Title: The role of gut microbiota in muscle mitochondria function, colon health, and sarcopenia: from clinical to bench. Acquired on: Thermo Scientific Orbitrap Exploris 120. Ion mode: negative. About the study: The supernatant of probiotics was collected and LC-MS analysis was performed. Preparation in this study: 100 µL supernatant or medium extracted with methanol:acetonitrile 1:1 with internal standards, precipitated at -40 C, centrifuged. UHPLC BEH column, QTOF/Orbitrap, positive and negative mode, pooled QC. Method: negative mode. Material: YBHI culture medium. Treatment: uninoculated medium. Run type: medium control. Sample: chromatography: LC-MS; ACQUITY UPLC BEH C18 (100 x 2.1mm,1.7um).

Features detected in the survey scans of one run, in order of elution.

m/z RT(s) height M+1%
294.1 246 3.6e5 -
313.1 246 3.5e5 -
420.7 246 3.3e5 -
670.3 246 2.5e5 64
469.1 246 2.5e5 -
454.1 246 1.9e5 -
251.1 246 1.6e5 -
449.2 246 1.5e5 -
630.3 246 3.0e6 35
332.1 246 2.2e6 -
415.1 246 1.7e6 -
120.0 246 1.5e6 -
314.6 246 1.4e6 -
573.2 246 1.3e6 -
651.3 246 1.2e6 28
321.0 246 9.0e5 -
357.2 246 5.3e5 -
527.2 246 5.1e5 -
601.8 246 4.5e5 36
256.1 246 3.8e5 -
543.2 246 2.5e5 -
749.3 246 1.7e5 34
212.0 246 1.5e5 -
463.2 247 2.1e6 23
462.2 247 1.4e6 -
174.9 247 1.2e6 -
644.3 247 1.2e6 37
439.1 247 1.1e6 -
337.0 247 5.8e5 -
216.9 247 5.4e5 -
255.2 247 4.7e5 -
286.1 247 4.5e5 -
288.0 247 4.0e5 -
561.2 247 3.2e5 -
494.7 247 3.2e5 -
152.0 247 2.8e5 -
189.1 247 2.5e5 -
252.9 247 2.0e5 -
348.7 247 1.9e5 -
742.3 247 1.9e5 39
